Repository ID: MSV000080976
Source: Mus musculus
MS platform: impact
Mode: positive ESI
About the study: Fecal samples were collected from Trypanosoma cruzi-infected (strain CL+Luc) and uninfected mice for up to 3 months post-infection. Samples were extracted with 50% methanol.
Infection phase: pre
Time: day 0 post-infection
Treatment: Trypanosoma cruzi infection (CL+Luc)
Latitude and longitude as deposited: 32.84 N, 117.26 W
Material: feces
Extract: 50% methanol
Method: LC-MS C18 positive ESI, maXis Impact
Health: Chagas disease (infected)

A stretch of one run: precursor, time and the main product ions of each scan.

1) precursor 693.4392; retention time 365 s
high, over 50%: 693.4388. low, up to 15%: 131.0731 621.4172 622.4246 623.4287.

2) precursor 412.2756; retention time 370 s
high, over 50%: 357.2792. mid, 15 to 50%: 95.0893 109.1064 135.1213 147.1223 149.1357 159.1199 161.1369 244.2151 358.2812.

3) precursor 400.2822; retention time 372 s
high, over 50%: 133.0647. mid, 15 to 50%: 95.0896 173.0597 211.2091. low, up to 15%: 81.0745 87.0601 105.0754 147.1210 159.1216 268.2261.

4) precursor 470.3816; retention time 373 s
high, over 50%: 470.3823. mid, 15 to 50%: 85.0342 144.1074. low, up to 15%: 95.0919 109.1034 121.1030 147.1214 165.0952 277.2183 447.2464.

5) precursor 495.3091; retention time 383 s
high, over 50%: 495.3075. mid, 15 to 50%: 165.0940 184.0751. low, up to 15%: 81.0779 121.1042 179.0720 203.1046 327.1977 333.2444 411.2540.

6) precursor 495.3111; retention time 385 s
high, over 50%: 495.3076. low, up to 15%: 81.0745 165.0947 179.0707 184.0773 203.1106 205.1248 327.1977 411.2534 412.2590.

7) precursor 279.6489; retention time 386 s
high, over 50%: 184.0760. mid, 15 to 50%: 104.1106 112.9947 125.0046 136.9356 154.9443 162.9495 180.9596 198.9730 216.9806.

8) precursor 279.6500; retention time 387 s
high, over 50%: 184.0760. mid, 15 to 50%: 104.1122 112.9949 125.0032 131.0050 136.9350 154.9463 180.9598 198.9699 216.9811.

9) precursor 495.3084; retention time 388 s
high, over 50%: 495.3096. low, up to 15%: 165.0929 184.0742 222.1291 327.1964 355.1899 395.2239 411.2514 412.2578 477.3037.

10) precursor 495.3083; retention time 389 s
high, over 50%: 495.3092. low, up to 15%: 109.1035 165.0943 184.0753 188.1458 205.1243 222.1317 327.1952 411.2507 477.2943.

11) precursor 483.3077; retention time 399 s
high, over 50%: 483.3078. mid, 15 to 50%: 308.2946. low, up to 15%: 131.0739 165.0927 184.0756 309.3007 333.2449 465.2970 481.2926 481.3258.

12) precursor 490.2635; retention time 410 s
high, over 50%: 122.0310. mid, 15 to 50%: 117.0739 131.0888 143.0890 164.0408. low, up to 15%: 118.0359 129.0735 145.1045 157.1044 159.1210.

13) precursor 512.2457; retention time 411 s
high, over 50%: 512.2459. mid, 15 to 50%: 186.0223 509.2879. low, up to 15%: 184.0739 187.0268 470.2366 472.1883 475.3096 475.8120 510.2936.

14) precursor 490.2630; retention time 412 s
high, over 50%: 122.0307. mid, 15 to 50%: 131.0896 143.0882 164.0418. low, up to 15%: 91.0586 105.0735 117.0739 129.0736 130.0544 145.1044.

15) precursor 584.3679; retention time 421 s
high, over 50%: 584.3642. mid, 15 to 50%: 131.0746 548.3531 548.8557. low, up to 15%: 148.0059 197.1362 499.3134 537.3561 549.3608 549.8571.

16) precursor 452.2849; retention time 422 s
high, over 50%: 162.0253. mid, 15 to 50%: 107.0892 120.0159 120.9996 138.0249. low, up to 15%: 95.0886 121.1044 135.1209 163.0304 165.0968.

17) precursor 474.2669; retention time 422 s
high, over 50%: 165.0939 201.0093. mid, 15 to 50%: 109.1064 139.0288 152.0351 166.0985 205.1264. low, up to 15%: 135.1202 189.0942 203.1107.

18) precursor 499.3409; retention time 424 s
high, over 50%: 497.3254 499.3406. low, up to 15%: 433.2605 451.2747 496.3095 496.8133.

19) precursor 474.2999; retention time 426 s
high, over 50%: 165.0950 474.3010. mid, 15 to 50%: 438.2901 438.7902. low, up to 15%: 139.0262 152.0337 203.1110 205.1229 230.1201 439.2946.

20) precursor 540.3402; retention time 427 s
high, over 50%: 540.3397. low, up to 15%: 117.0959 131.0763 175.1407 203.0729 477.2730 497.3611 504.3326 504.8342 511.3376.

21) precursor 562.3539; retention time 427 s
high, over 50%: 562.3525. low, up to 15%: 117.0930 129.0742 131.0736 165.0916 518.3261 526.3476 526.8427 559.3318.

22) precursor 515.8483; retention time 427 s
high, over 50%: 514.2608. mid, 15 to 50%: 186.0211 482.3183 513.3171. low, up to 15%: 152.0353 317.1583 462.2624 482.8152 489.3298 491.2831.

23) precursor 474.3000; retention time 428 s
high, over 50%: 474.3027. mid, 15 to 50%: 165.0933 438.2889 438.7867. low, up to 15%: 119.0917 131.0756 201.0136 201.1001 205.1277 439.2975.

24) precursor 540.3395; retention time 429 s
high, over 50%: 540.3386. low, up to 15%: 142.9406 148.0053 497.3617 511.3388.

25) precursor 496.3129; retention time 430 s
high, over 50%: 496.3120. low, up to 15%: 86.1006 95.0899 98.9895 116.0754 165.0961 184.0739 229.1553 467.3067 493.2938.

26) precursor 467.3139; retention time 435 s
high, over 50%: 467.3131. low, up to 15%: 109.1071 151.0784 167.1144 242.1458 247.1370 317.2468 318.2495 465.2979.

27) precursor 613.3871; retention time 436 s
high, over 50%: 613.3867. mid, 15 to 50%: 577.3767. low, up to 15%: 109.1052 117.0947 131.0748 133.0879 259.1401 577.8810 578.3853.

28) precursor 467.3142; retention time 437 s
high, over 50%: 467.3130. low, up to 15%: 151.0801 191.1107 317.2483 318.2482 465.2997.

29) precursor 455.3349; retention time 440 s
high, over 50%: 455.3339. low, up to 15%: 115.0410 133.1017 135.1209 149.1365 165.0943 185.1361 189.1641 205.1247 453.2634.

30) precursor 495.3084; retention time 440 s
high, over 50%: 495.3066. low, up to 15%: 98.9876 121.1048 131.0723 155.0139 184.0779 493.2942.

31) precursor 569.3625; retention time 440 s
high, over 50%: 569.3597. low, up to 15%: 103.0434 117.0948 142.9415 165.0949 175.1342 477.2710 487.3269 533.3500 540.3557.

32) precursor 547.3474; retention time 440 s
high, over 50%: 547.3469. low, up to 15%: 117.0950 236.0765 341.3072 487.2780 505.3161 511.8358 518.3420 523.3274 545.3586.

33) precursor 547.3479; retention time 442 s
high, over 50%: 547.3461. low, up to 15%: 103.0430 117.0939 184.0770 375.1961 487.2795 511.3364 518.3466 519.3500 523.3306.

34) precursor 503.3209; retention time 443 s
high, over 50%: 501.3535. mid, 15 to 50%: 467.3148 503.3210. low, up to 15%: 122.0310 467.8095 468.3141.

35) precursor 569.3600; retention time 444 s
high, over 50%: 569.3602. mid, 15 to 50%: 165.0951. low, up to 15%: 117.0965 142.9422 361.1838 477.2677 513.2990 535.3008 540.3526.

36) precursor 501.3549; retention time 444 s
high, over 50%: 501.3559. low, up to 15%: 259.1733 467.3105 467.8152 499.3336 499.3769.

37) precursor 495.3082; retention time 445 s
high, over 50%: 495.3065. low, up to 15%: 98.9873 107.0891 131.0749 135.1171 155.0156 165.0918 492.2712 493.2960.

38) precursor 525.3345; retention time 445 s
high, over 50%: 184.0760 525.3342. mid, 15 to 50%: 341.3064. low, up to 15%: 86.1017 104.1110 125.0045 185.0818 496.3337.

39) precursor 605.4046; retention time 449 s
high, over 50%: 165.0943. low, up to 15%: 166.0977 337.2375.

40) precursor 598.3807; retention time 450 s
high, over 50%: 598.3824. low, up to 15%: 117.0955 131.0743 175.1330 369.3538 457.3304 462.2672 562.3730 562.8732 563.3718.

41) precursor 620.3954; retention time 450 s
high, over 50%: 620.3953. low, up to 15%: 117.0950 131.0740 165.0936 353.2050 540.0071 584.3851 584.8860 585.3876 617.4053.

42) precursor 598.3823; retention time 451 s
high, over 50%: 598.3812. low, up to 15%: 103.0431 117.0956 123.0505 131.0718 175.1334 457.3297 562.3703 562.8745 569.3827.

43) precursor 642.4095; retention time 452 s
high, over 50%: 642.4070. mid, 15 to 50%: 165.0937 469.3652. low, up to 15%: 115.0789 117.0932 166.0974 429.3757 470.3684 613.4085 623.3624.

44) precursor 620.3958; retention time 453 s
high, over 50%: 620.3938. mid, 15 to 50%: 165.0948. low, up to 15%: 166.0961 175.1365 405.2063 521.2858 584.3836 584.8842 591.3870 617.4012.

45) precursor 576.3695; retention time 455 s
high, over 50%: 576.3679. low, up to 15%: 99.0840 117.0961 175.1382 276.0662 317.1605 433.2415 491.2906 540.3595 547.3611.

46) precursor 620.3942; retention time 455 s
high, over 50%: 165.0936 620.3950. low, up to 15%: 117.0968 131.0738 166.0967 584.3907 591.3978 591.8914 617.3985 618.4037.

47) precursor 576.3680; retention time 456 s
high, over 50%: 576.3677. low, up to 15%: 103.0429 117.0952 175.1379 317.1613 375.2015 433.2428 547.3636 547.8681 549.3237.

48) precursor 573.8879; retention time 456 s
high, over 50%: 117.0968 375.1972 433.2406 549.3217. mid, 15 to 50%: 175.1355 233.1747 276.0659 317.1545 491.2888 547.3681.

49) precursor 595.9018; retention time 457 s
high, over 50%: 103.0418 117.0932 361.1894 419.3521 477.2626 594.3420.

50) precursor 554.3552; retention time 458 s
high, over 50%: 554.3544. low, up to 15%: 117.0953 175.1368 447.2952 525.3561 525.8514.

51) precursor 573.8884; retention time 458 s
high, over 50%: 133.0903. mid, 15 to 50%: 87.0489 89.0647 134.0936 371.2299 547.3544.

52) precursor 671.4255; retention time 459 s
high, over 50%: 671.4281. mid, 15 to 50%: 131.0744 635.4221. low, up to 15%: 81.0364 189.1144 291.2248 635.9165 636.4172.

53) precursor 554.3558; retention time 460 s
high, over 50%: 554.3564. low, up to 15%: 117.0952 175.1374 331.2087 525.3531 525.8528.

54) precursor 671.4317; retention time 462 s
high, over 50%: 671.4289. low, up to 15%: 117.0939 131.0740 175.1330 233.1814 313.1968 337.2396 635.4158 635.9226 636.4254.

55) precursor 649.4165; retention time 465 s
high, over 50%: 649.4159. low, up to 15%: 99.0874 103.0427 117.0946 157.1082 175.1362 471.3817 613.4008 620.4080 637.3758.

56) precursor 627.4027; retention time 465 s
high, over 50%: 627.4026. low, up to 15%: 103.0445 117.0940 175.1355 255.1563 419.2276 477.2621 591.8862 593.3473 598.3960.

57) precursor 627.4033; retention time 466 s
high, over 50%: 627.4020. low, up to 15%: 117.0952 175.1346 233.1769 313.1990 361.1822 477.2679 535.3061 598.3982 598.9053.

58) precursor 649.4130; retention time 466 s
high, over 50%: 649.4149. low, up to 15%: 117.0939 175.1373 347.1686 471.3819 472.3859 521.2913 579.3377 620.4068 647.4079.

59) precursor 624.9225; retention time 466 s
high, over 50%: 622.0300. mid, 15 to 50%: 103.0427 117.0961 175.1354 361.1837 477.2683 593.3546 623.0317. low, up to 15%: 535.3057 598.4080.

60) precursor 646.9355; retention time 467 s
high, over 50%: 471.3813. mid, 15 to 50%: 117.0951 175.1364 469.3612 472.3842 620.4154 643.4326. low, up to 15%: 389.2497 405.2139 643.9252.

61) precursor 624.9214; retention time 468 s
high, over 50%: 622.0280. mid, 15 to 50%: 117.0943 175.1363 419.2260 593.3506 598.3950 623.0278. low, up to 15%: 103.0443 361.1830 598.8976.

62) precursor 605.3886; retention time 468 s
high, over 50%: 605.3889. mid, 15 to 50%: 165.0941. low, up to 15%: 103.0417 117.0943 166.0961 175.1367 431.3937 491.2800 576.8953 603.4072.

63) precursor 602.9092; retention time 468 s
high, over 50%: 165.0938. mid, 15 to 50%: 117.0937 175.1340. low, up to 15%: 99.0850 103.0435 371.2352 375.1967 431.3936 576.3781 601.3607.

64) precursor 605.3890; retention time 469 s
high, over 50%: 605.3899. mid, 15 to 50%: 165.0947. low, up to 15%: 117.0957 166.0969 175.1378 313.1996 433.2439 491.2867 549.3287 603.4055.

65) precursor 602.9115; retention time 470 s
high, over 50%: 165.0936. mid, 15 to 50%: 103.0435 117.0928 317.1618 433.2399 549.3093 550.3259 555.3065 576.3817 601.3675.

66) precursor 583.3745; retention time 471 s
high, over 50%: 583.3777. low, up to 15%: 117.0952 175.1381 389.2151 447.2547.

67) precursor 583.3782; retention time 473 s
high, over 50%: 583.3772. low, up to 15%: 117.0589 117.0930 339.2920 505.2963 554.3768 554.8701 563.3431.

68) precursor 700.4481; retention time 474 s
high, over 50%: 700.4502. low, up to 15%: 117.0951 131.0724 158.0786 175.1374 186.1307 233.1743 306.2780 681.3975.

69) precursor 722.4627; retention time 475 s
high, over 50%: 722.4620. low, up to 15%: 117.0946 175.1359 176.1355 233.1753 377.1822 435.2186 609.3510 693.4612 720.4794.

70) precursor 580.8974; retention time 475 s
high, over 50%: 131.0766 447.2614 554.3658 554.8702 577.3892.

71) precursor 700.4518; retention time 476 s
high, over 50%: 700.4490. low, up to 15%: 103.0435 117.0954 175.1361 233.1787 333.1546 391.1934 507.2780 623.3577 671.4512.

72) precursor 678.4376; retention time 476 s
high, over 50%: 678.4370. low, up to 15%: 115.0802 117.0947 175.1357 186.1270 215.1465 233.1763 371.2403 389.2529 676.4034.

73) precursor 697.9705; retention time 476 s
high, over 50%: 117.0953 175.1359. mid, 15 to 50%: 87.0497 103.0433 131.0752 157.1207 233.1775 565.3282 623.3682 694.4579.

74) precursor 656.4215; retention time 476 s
high, over 50%: 656.4234. low, up to 15%: 117.0955 157.1077 175.1381 176.1424 233.1791 361.1813 627.4209 653.4013 654.4020.

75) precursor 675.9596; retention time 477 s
high, over 50%: 117.0943 175.1360. mid, 15 to 50%: 87.0487 233.1771 313.2023 347.1696 389.2486 521.2764 637.3768 672.4407.

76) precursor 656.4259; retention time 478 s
high, over 50%: 656.4243. low, up to 15%: 87.0488 103.0426 117.0954 175.1353 419.2273 535.3052 593.3447 653.4033 654.4042.

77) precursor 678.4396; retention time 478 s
high, over 50%: 678.4365. low, up to 15%: 99.0860 103.0448 117.0950 175.1365 186.1281 313.1993 347.1640 463.2456 637.3877.

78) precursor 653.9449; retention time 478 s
high, over 50%: 117.0951 175.1368. mid, 15 to 50%: 99.0844 103.0433 157.1253 233.1769 361.1823 477.2698 627.4185 627.9310.

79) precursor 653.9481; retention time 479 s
high, over 50%: 117.0937 175.1373 419.2263 535.3141 650.4352 651.3928. mid, 15 to 50%: 361.1835 389.2526 447.2927 477.2686.

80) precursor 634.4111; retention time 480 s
high, over 50%: 634.4110. low, up to 15%: 103.0429 117.0949 175.1357 199.0246 233.1796 375.1992 605.4030 605.9150 631.3755.

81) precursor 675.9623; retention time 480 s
high, over 50%: 117.0944. mid, 15 to 50%: 87.0478 103.0436 175.1363 186.1266 233.1765 331.2131 649.9307 672.4490 672.9505.

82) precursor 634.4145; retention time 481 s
high, over 50%: 634.4122. low, up to 15%: 103.0434 117.0953 175.1381 199.0257 375.2016 433.2480 549.3323 605.4094 607.3668.

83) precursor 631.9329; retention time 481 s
high, over 50%: 117.0947 175.1366. mid, 15 to 50%: 233.1774 331.2114 375.2006 389.2491 433.2398 491.2791 549.3207 607.3586.

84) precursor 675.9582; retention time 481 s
high, over 50%: 117.0932 672.4437. mid, 15 to 50%: 103.0432 115.0778 175.1369 352.1107 521.2888 672.9494 673.4460.

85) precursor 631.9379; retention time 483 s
high, over 50%: 87.0487 99.0854 117.0954 175.1364 353.2299 389.2582 549.3178 628.4297 629.3549.

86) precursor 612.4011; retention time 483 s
high, over 50%: 612.3964. low, up to 15%: 99.0850 117.0957 175.1363 389.2494 583.3976 583.8923.

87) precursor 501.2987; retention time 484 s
high, over 50%: 501.2979. low, up to 15%: 498.3472 499.3360 499.3726.

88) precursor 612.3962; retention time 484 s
high, over 50%: 612.3973. low, up to 15%: 175.1360 313.1993 429.2801 447.2592 583.4062.

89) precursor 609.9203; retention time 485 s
high, over 50%: 117.0977 175.1370 184.0790 186.1294 485.3619 505.2996 583.3908. mid, 15 to 50%: 79.0699 165.0946 389.2144.

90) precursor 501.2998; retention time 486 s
high, over 50%: 499.3409. mid, 15 to 50%: 501.2997.

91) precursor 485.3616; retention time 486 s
high, over 50%: 485.3601. mid, 15 to 50%: 321.2777 483.3463 483.3809. low, up to 15%: 197.0839 322.2837 323.2895 482.2626 482.3644.

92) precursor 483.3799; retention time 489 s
high, over 50%: 483.3808. mid, 15 to 50%: 481.2553 481.3660. low, up to 15%: 165.0938 321.2737 331.2609 399.3243 480.3198 481.3142.

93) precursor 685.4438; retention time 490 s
high, over 50%: 685.4451. low, up to 15%: 117.0959 157.1060 175.1371 186.1297 233.1757 389.2485 477.2681 535.3093 651.3997.

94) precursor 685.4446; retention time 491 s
high, over 50%: 685.4438. low, up to 15%: 99.0863 103.0430 117.0968 175.1350 186.1281 255.1582 477.2701 535.3116 593.3505.

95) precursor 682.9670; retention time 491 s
high, over 50%: 117.0954. mid, 15 to 50%: 103.0428 157.1054 175.1337 233.1759 313.2022 389.2508 535.3202 593.3517 679.4537.

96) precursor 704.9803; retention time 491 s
high, over 50%: 117.0956 175.1372 347.1694 701.4675 701.9720. mid, 15 to 50%: 137.1111 186.1269 331.2127 389.2513 579.3395.

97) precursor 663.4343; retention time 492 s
high, over 50%: 663.4317. low, up to 15%: 103.0426 117.0944 175.1365 375.1963 491.2820 549.3239 607.3627 634.4274 661.4654.

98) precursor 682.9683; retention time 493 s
high, over 50%: 117.0957 157.1254 175.1366 233.1773 361.1815 389.2553 419.2227 535.3115 651.3917 679.4639.

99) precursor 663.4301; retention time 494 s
high, over 50%: 663.4314. low, up to 15%: 103.0428 117.0965 131.0750 157.1083 175.1354 233.1712 433.2472 491.2904 638.4931.

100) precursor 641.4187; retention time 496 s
high, over 50%: 641.4184. low, up to 15%: 87.0520 117.0954 157.1062 175.1372 186.1257 447.2525 505.2990 563.3373 612.9124.
